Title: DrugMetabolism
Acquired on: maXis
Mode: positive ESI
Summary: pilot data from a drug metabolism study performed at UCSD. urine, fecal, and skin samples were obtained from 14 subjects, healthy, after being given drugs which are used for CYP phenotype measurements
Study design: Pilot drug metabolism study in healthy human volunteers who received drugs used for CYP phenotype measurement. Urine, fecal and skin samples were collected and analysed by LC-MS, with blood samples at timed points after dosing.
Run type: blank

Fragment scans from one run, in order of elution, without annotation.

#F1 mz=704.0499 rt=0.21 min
689.9709;34
658.7708;31
646.0225;147
645.0143;181
644.0154;999
643.9556;77
620.1673;40
602.0137;33
592.7796;31
556.1495;45
518.0101;31
443.2952;36
143.0731;36
138.0534;53
80.9479;73

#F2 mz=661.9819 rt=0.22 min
659.9850;999
616.3941;81
615.2742;124
539.7682;86
534.8330;92
533.5010;69
527.6180;63
487.9491;150
486.8503;72
482.3314;109
468.8268;72
293.9540;98
232.9203;75
83.0214;72

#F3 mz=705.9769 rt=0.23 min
705.9825;199
695.9963;72
648.6526;66
646.0363;70
645.0145;63
644.0132;999
602.0127;59
584.8399;50
582.0086;75
578.2715;77
568.8026;88
563.9180;75
551.2776;99
528.2705;77
509.2984;52
504.8169;61
480.3557;50
464.7932;54
390.8413;52
135.0005;61
106.9486;61
84.0788;84

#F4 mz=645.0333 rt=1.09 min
538.8367;456
531.9343;804
506.1841;435
455.1490;804
438.8325;782
418.9733;739
411.0097;413
135.0021;956
83.0206;999

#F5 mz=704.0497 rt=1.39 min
672.2111;49
646.0320;157
645.9708;41
645.0104;213
644.0200;999
568.7906;41
532.8339;38
489.9298;46
356.9068;47
158.9567;42

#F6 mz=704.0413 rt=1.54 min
663.0035;63
648.5632;44
645.0209;301
644.1390;43
644.0077;999
643.8593;36
641.5152;79
622.0178;43
609.7590;43
582.9344;56
579.0466;43
576.8627;44
547.4021;96
542.7023;58
540.7586;44
459.4000;198
448.9208;34
330.9342;31

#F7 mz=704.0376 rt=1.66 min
646.0198;40
645.0150;174
644.0133;999
635.4240;54
626.5450;38
574.9398;37
490.4365;36
428.9185;31
80.9301;36

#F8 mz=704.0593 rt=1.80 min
645.0043;164
644.0099;999
643.9238;41
586.9637;38
574.2895;50
570.8329;43
553.7670;34
529.7734;53
513.9022;36
486.8850;43
406.9424;36
160.8846;41

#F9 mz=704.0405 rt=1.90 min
645.0116;183
644.0099;999
606.0803;31
548.8215;47
482.9021;56
412.3693;50
272.1407;43

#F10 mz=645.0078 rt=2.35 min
611.2123;449
596.8302;400
592.8843;424
582.9919;674
577.8008;974
557.8592;624
522.6681;524
488.8041;574
466.7767;899
462.7834;674
402.9835;674
362.9345;624
270.8778;824
154.9830;524
80.9467;999

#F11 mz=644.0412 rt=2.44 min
578.8823;836
576.8519;627
545.7939;790
544.9587;441
534.7022;511
522.8765;465
518.8663;674
496.8730;418
476.8045;511
429.0691;743
412.9759;372
384.8010;441
341.0027;511
327.9066;627
318.9720;999
304.9214;813

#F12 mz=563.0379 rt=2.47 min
499.9380;44
478.9172;32
461.9943;38
456.2333;67
445.9497;38
412.9920;52
366.9298;37
360.8672;53
349.0276;37
343.9823;43
311.0174;113
295.0093;165
294.0095;182
293.0501;44
293.0113;999
286.0608;44
273.0264;38
271.0394;75
157.0139;35
156.0134;66
92.0467;73

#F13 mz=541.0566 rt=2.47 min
499.1086;40
488.9505;46
476.9485;35
387.0096;36
358.8709;46
314.9910;33
293.9777;39
274.0185;49
273.0236;259
272.0358;154
271.9891;38
271.0300;999
157.0110;42
156.0098;285
108.0406;31

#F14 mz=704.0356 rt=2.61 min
702.2433;54
685.6700;54
645.9894;54
645.6573;63
645.0214;417
644.0148;999
635.7506;46
632.8476;51
602.0234;120
590.8647;63
524.8592;49
492.8804;63
456.9092;51
418.8761;54
287.9830;151
134.9929;86

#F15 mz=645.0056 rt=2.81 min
631.5073;785
606.8273;500
585.1154;452
584.9155;404
520.3612;999
502.8738;500
493.1446;571
464.9043;404
456.1546;428
454.8362;880
429.8495;476
416.9583;642
394.9092;404
390.9005;500
357.9632;571
350.8809;666
331.9620;547
315.0130;476
258.9678;737
230.0532;666
218.8980;595

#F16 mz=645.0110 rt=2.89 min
645.0124;999
633.1811;100
606.9231;169
602.0142;119
600.1249;250
541.0378;150
518.7333;100
507.9951;150
486.7044;231
424.8314;150
386.8695;200
385.9901;293
378.9956;112
280.3216;150
269.1298;137
179.9877;212
83.0195;306

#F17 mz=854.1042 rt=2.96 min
851.0241;61
816.9013;57
786.3350;57
784.2225;53
782.7288;42
735.8513;40
714.7584;48
709.1459;40
633.8115;40
617.0101;44
507.1461;49
414.9332;51
383.8610;70
345.1901;49
289.1029;76
280.0678;65
235.0878;105
234.0849;120
233.0755;999
232.1389;48
140.9038;49
81.0606;65

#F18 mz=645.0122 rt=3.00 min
645.0093;759
640.7492;779
582.0959;460
576.6647;400
560.8986;959
554.1841;659
542.8016;999
528.8237;519
528.2759;519
505.0484;519
478.6718;480
474.7809;480
472.8981;380
460.7545;480
442.9600;519
422.9223;420
364.3984;799
324.9186;519
312.8477;460
262.9391;739
205.1296;540
134.9960;779

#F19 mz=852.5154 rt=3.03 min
852.5099;999
850.4966;107
808.7277;70
793.8677;110
790.7980;89
774.0205;107
755.2431;77
727.7133;126
726.8428;83
724.7268;83
684.8547;98
668.8073;107
655.0656;77
644.0169;113
600.7342;86
589.6686;132
548.9427;89
544.9510;83
498.9481;80
470.9830;67
455.7725;70
398.3292;74

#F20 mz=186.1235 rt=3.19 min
186.1251;140
181.1255;270
164.1183;135
163.1140;999
162.0083;87
161.0997;90
146.1019;98
145.1028;354
140.9944;53
135.0809;87
127.0936;156
127.0769;66
113.0240;79
104.0597;71
100.0604;53
99.0643;143
93.0341;130
75.0256;82

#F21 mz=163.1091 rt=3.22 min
160.0662;308
151.0612;194
149.1907;99
149.0635;999
146.1066;149
141.0001;134
140.0546;149
138.0577;199
137.0543;184
134.9766;268
128.0478;597
122.0508;154
119.9871;119
116.0297;184
113.9623;119
110.0257;194
101.0373;253
100.0186;164
95.0095;189
92.0278;184
86.0037;318

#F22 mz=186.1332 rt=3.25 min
186.1295;125
183.1076;42
181.1247;91
165.1091;133
163.1137;999
153.9916;94
146.1080;99
145.1062;329
143.0767;86
142.0471;94
127.0901;156
117.9794;60
107.0509;99
84.9584;50
75.0261;331

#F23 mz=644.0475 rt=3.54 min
604.9891;395
595.7857;395
586.5196;557
581.9841;534
575.0038;395
543.0136;650
540.7771;999
533.1426;534
527.0007;557
524.0292;418
516.9678;697
516.4502;976
478.9478;929
414.9206;581
400.7805;697
396.8974;674
368.9109;534
166.0600;976
83.0211;720

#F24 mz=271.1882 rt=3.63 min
271.1875;999
254.2407;89
239.0798;70
179.0329;183

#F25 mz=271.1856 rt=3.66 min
271.1837;999
269.1194;75
256.2653;81
255.1599;83
242.2195;72
230.8899;48
176.9370;59
151.0715;142

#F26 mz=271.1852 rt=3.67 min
271.1838;999
256.2614;486
255.1656;128
252.9022;201
230.9639;179
195.1409;145
125.0962;167
83.0209;134

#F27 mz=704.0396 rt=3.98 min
695.0167;95
683.0023;78
660.9926;69
659.0499;66
646.0062;66
645.0278;181
644.0123;999
641.9102;92
639.9883;121
634.7260;69
592.9412;81
584.6583;86
583.8018;75
575.8246;78
537.7784;75
524.9376;63
523.0146;109
482.8150;112
418.8082;89
375.0466;60
315.0114;112
135.0018;144

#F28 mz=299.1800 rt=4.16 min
299.1835;999
292.9096;70
259.1382;94
253.2572;64
253.1739;43
233.9124;70
228.8600;70
195.1718;60
123.9498;45
85.0667;72

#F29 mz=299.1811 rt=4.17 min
299.1842;999
253.1776;67
237.0318;63
196.8541;78

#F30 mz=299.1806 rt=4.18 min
299.1824;999
256.1471;118
255.1757;90
253.1748;137
196.8488;48
160.8392;126
141.1296;76
139.0441;120
125.1350;104
109.1059;126
84.0588;76
82.9478;101

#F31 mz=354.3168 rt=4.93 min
354.3202;312
350.3152;47
349.3115;151
334.3026;69
332.3588;56
332.3024;202
331.3015;999
321.2689;54
314.3078;49
313.2885;184
295.2742;101
287.7129;50
212.0178;60
147.0836;49
131.0845;65
117.0684;65
114.0780;54
113.0753;63
112.0560;43
99.1166;49
77.0052;115
75.0248;54

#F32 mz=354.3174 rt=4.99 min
354.3164;162
349.3076;70
332.2941;106
331.3032;999
313.2914;203
295.2762;49
293.2601;41
284.9325;41
273.1749;61
271.2497;50
142.1351;50
129.0739;97
118.0737;41
117.0759;41
113.0791;103
102.0455;41
101.0405;76
99.1178;62
99.0608;50
80.9485;95
77.0051;56
75.0276;132

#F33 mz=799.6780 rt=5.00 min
799.6695;237
786.9205;69
751.4020;87
750.9239;78
744.5438;66
724.5871;66
711.9651;123
700.9523;78
692.2183;93
676.0131;60
576.0466;102
567.8087;69
553.1438;81
544.0834;63
530.8635;69
435.7497;108
347.2479;84
343.0379;78
335.9201;102
323.2494;75
185.0792;72
184.0719;999

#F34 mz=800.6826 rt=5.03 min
797.6489;74
770.5914;84
762.1818;70
739.4369;117
724.4368;60
716.3463;67
704.5538;104
666.7618;77
613.5789;97
604.7616;70
555.7518;87
552.8822;67
543.2659;117
506.7267;80
503.6889;110
489.3558;124
477.0799;117
424.7377;74
323.8395;94
185.0762;53
184.0714;999
124.9978;110

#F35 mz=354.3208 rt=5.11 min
354.3207;286
349.2948;55
334.1797;53
332.3060;332
331.3041;999
313.2905;472
311.2528;51
295.2784;83
159.1202;106
147.0772;142
145.1056;127
131.0908;108
113.0782;142
111.1169;108
111.0592;95
108.0799;63
101.0421;59
93.0397;78
89.0411;104
80.9560;85
77.0053;218
75.0235;61

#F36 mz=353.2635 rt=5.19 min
353.2635;999
349.3170;133
349.2451;80
335.2867;76
333.3048;66
331.3001;699
331.1065;74
313.2868;254
313.2534;68
310.3141;70
295.2819;94
293.2581;68
288.9201;68
283.2576;68
213.0164;72
191.1427;78
149.1009;70
147.0829;103
131.0894;76
129.0679;62
129.0557;62
97.0503;66

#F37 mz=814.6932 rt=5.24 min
812.4543;39
811.6116;40
810.5906;89
795.6808;47
751.5978;56
740.6537;43
736.3959;40
683.0267;46
656.7961;40
631.5946;49
628.5574;37
596.5794;55
551.4955;40
549.7184;45
413.0893;45
342.7724;42
266.2801;79
231.0966;53
201.0237;49
184.0715;999
184.0478;56
125.0206;61

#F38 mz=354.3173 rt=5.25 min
354.3141;595
333.7021;81
332.3004;109
331.2988;999
314.2875;100
313.2953;655
235.9292;91
147.0842;174
146.1167;112
144.0893;84
135.0834;172
131.0777;107
128.9525;86
115.0575;116
113.0776;128
112.1257;79
103.0593;86
99.0577;93
97.1056;84
95.0161;84
82.9445;105
82.0714;86

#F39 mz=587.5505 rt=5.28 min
587.5427;999
585.4257;101
566.9360;63
551.1208;89
522.1082;75
498.6647;63
473.0504;104
469.6631;66
456.3745;98
364.7423;46
317.1423;66
301.1324;155
292.9447;98
260.1747;81
244.8378;101
186.8809;101
184.8882;63
184.0693;60
169.0133;101
82.9445;92
80.9463;75

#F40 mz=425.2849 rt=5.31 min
425.2878;999
386.4208;48
381.2057;65
365.3450;50
363.9934;44
349.1626;67
304.9555;67
301.1354;55
286.8250;48
281.2832;76
274.9738;101
273.0316;53
166.1494;86
126.9385;67

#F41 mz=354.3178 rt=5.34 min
352.1892;45
349.3120;122
334.3122;45
333.2953;43
332.3043;173
331.8202;39
331.3028;999
331.1929;55
323.1324;49
315.3028;49
314.2943;163
313.2861;182
221.1781;53
211.1708;44
147.0841;49
129.0716;66
124.0833;60
117.0729;166
103.0587;53
95.0116;43
79.0207;109
77.0052;136

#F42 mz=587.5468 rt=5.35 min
587.5492;999
543.5984;56
542.6458;69
542.2967;90
535.3608;37
488.1296;82
482.9112;52
461.7534;62
435.0396;47
426.1440;67
382.7539;80
344.7622;41
342.7653;50
341.1700;56
332.8405;58
314.7845;37
286.8537;71
280.9917;60
184.8875;108

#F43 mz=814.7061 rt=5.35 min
811.6625;67
811.6168;44
629.0007;36
508.2247;30
464.1537;36
184.0716;999
120.1148;32

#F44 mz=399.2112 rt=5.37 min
399.2115;999
397.3068;112
397.1470;126
390.2530;76
379.2979;103
378.8987;86
367.2775;93
358.3161;53
358.0016;89
355.8282;86
353.2982;79
351.8270;56
345.2353;63
333.1624;66
311.2873;103
284.9173;69
244.8438;126
80.9440;103

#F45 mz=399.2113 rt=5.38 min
399.2108;999
391.2274;41
379.3137;45
378.3083;60
377.2717;70
376.9991;49
352.1891;34
347.9871;62
329.9030;94
315.8153;36
311.2884;36
294.0749;38
272.8553;40
268.0927;34
262.2508;85
244.8544;87
231.8631;56
211.0919;38
207.8655;64
200.8662;41
165.0582;60
156.1353;64

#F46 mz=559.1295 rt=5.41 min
559.1312;999
557.4919;36
557.4347;35
557.3237;42
557.2831;36
556.2815;29
468.2312;33
456.9702;40
421.1429;34
373.0959;29
373.0018;36
371.1033;94
356.0738;47
332.2589;42
302.2095;38
287.0228;36
282.0431;47
276.1487;42
251.1738;32
242.8401;31
239.0389;41
194.0949;32

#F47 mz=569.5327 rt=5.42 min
569.5358;999
566.5682;370
566.4441;60
566.3923;84
551.5203;253
539.2444;98
509.7711;63
494.0121;65
411.2620;79
331.2523;105
323.1670;58
311.3111;195
310.3151;81
300.3198;105
299.1127;60
295.2763;81
284.2480;63
282.2774;190
240.8284;63
210.9326;70
131.0839;86
129.9908;63

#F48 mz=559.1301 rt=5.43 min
559.1320;999
551.6263;42
521.4725;57
520.3104;42
497.2951;76
469.1904;46
459.0895;37
453.7149;73
448.1131;34
406.8801;61
394.1744;64
364.8943;57
357.0642;35
355.0667;157
301.2115;37
299.0902;44
287.0195;57
237.1054;34
225.0378;110
223.0591;49
209.0245;51
181.0813;44

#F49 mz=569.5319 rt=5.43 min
569.5333;999
567.2975;36
567.1381;37
566.5797;83
566.3660;68
566.3159;41
551.5200;115
526.1796;37
468.7208;40
443.2280;44
400.9436;45
388.8528;37
353.8023;56
322.9181;37
313.1169;34
309.1294;52
299.3047;37
295.9973;36
284.2937;74
283.2615;45
282.2832;38
231.0647;42

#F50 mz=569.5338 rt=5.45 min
569.5296;999
567.5024;63
566.5721;102
552.5204;97
551.5239;239
538.3972;95
465.7267;51
454.9156;49
403.7438;49
367.1729;61
360.8338;61
317.2525;102
309.9671;71
302.7928;80
300.3048;61
290.9607;122
282.2979;61
245.1945;105
220.0362;76
185.0791;97
184.8831;175
82.9455;41

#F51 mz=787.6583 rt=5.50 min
787.6638;256
785.6633;42
785.1208;37
747.1088;42
674.5823;40
628.6430;45
618.6010;49
605.5483;75
578.6716;49
542.7640;42
524.3793;38
466.7029;45
448.7216;47
437.7762;42
402.1504;41
363.1847;53
360.7740;67
299.1980;58
297.1544;37
248.0922;40
184.0723;999
166.0599;40

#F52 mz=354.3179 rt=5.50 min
354.3169;372
349.3194;107
334.2980;117
332.3049;365
331.2966;999
313.2868;550
304.2856;94
303.2668;171
285.2490;114
263.2209;90
250.2599;144
236.8521;127
231.2103;131
132.0905;134
131.0876;205
117.0711;238
114.0808;164
101.0407;111
95.0179;161
83.0851;97
77.0061;171
75.0247;174

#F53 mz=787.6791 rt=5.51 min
770.6511;42
746.0706;30
727.9885;32
718.6189;42
717.0818;44
708.4546;33
665.5826;36
630.9287;30
623.0198;32
605.5408;136
563.5126;53
525.3824;36
505.7602;56
407.3333;30
404.7544;34
403.7310;34
300.1230;34
266.2520;54
265.2492;53
185.0747;65
184.0726;999
80.9448;54

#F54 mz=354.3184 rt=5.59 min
354.3195;365
338.3342;86
335.3321;98
333.3063;74
332.2998;213
331.3001;999
313.2927;365
308.8967;122
296.7732;122
219.1740;119
201.0387;98
184.8865;122
149.0994;122
147.0763;104
135.0811;86
133.0995;142
127.0945;101
101.0420;95
99.0616;125
97.0987;74
81.0671;113
75.0264;160

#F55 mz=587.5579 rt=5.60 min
585.3442;524
585.2446;799
569.2465;649
544.9797;700
525.1938;599
519.2614;425
400.7232;549
369.2377;624
358.7604;500
307.1058;924
301.0123;899
293.0179;899
289.0657;624
250.8678;649
242.8484;799
240.8523;524
235.0034;999
226.9480;400
224.1368;874
107.9657;649

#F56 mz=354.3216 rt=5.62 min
332.3037;179
331.3004;999
314.2969;152
313.2889;377
311.2881;54
296.2875;108
280.2437;72
239.2168;117
183.0584;57
161.0620;65
158.9648;59
154.1229;54
131.0899;57
127.0956;54
125.1332;54
121.0719;60
117.0720;51
99.0597;49
95.0172;62
79.0199;80
77.0049;183
75.0227;90

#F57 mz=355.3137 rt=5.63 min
353.2926;49
350.3116;53
333.3156;63
332.3047;305
331.3006;999
328.8210;49
314.2971;78
313.2943;97
295.2810;154
221.0360;49
188.9047;47
147.0767;83
142.9383;49
129.0721;78
117.0712;110
114.1355;56
113.0804;70
107.0530;49
97.0989;67
93.0369;56
78.0049;51
75.0246;81

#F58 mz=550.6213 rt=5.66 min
548.3157;613
547.4684;522
523.6988;522
506.3084;635
505.2054;658
485.2469;817
437.3091;931
373.8118;545
353.1666;500
352.3872;522
340.8009;568
298.3411;545
270.0400;522
252.9772;500
251.1371;477
248.9966;613
209.0783;863
200.8607;658
184.8890;545
145.1014;999
84.0783;749
82.9433;545

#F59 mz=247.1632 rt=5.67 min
232.8927;50
230.1388;56
194.1323;63
189.1086;39
188.9649;73
165.1114;54
159.9734;39
148.0798;41
125.0877;35
124.0855;999
123.8743;54

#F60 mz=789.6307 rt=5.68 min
789.6220;52
787.6712;344
786.6795;33
786.6002;39
778.9639;44
718.2263;34
708.0289;35
656.7285;33
647.5446;34
605.5500;35
543.0369;32
507.6671;34
430.2817;31
324.7910;32
185.0739;74
184.0714;999
175.0043;35
143.0264;33
86.0988;31

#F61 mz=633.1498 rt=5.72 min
633.1480;999
581.5384;27
580.1404;34
571.4050;28
547.3714;30
533.9597;26
418.8674;26
409.8809;29
379.2915;32
373.1033;33
372.1021;31
371.1154;44
357.0664;87
356.0705;26
355.0687;35
325.1520;42
301.0596;48
297.0814;54
267.9939;29
250.9816;27
229.0750;31
223.0704;35

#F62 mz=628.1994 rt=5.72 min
571.9858;136
445.1226;107
383.0357;169
373.0930;227
372.0935;324
371.0998;999
359.0264;94
357.0675;117
356.0671;324
355.0689;846
342.0053;123
341.0354;136
315.0934;120
299.0628;354
297.0798;185
285.0113;178
281.0477;318
267.0013;409
223.0628;743
191.8773;110
153.0004;130
137.0045;114

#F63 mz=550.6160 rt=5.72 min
455.3142;531
425.3835;723
370.7612;616
365.2675;616
340.7817;595
330.2004;595
311.0869;468
307.0325;446
304.7999;510
298.9009;404
298.6853;446
298.3471;680
295.1491;574
286.8021;446
270.2794;744
270.1564;999
263.1100;659
256.8209;425
190.9009;553
185.8796;659
184.8876;446
182.8950;595
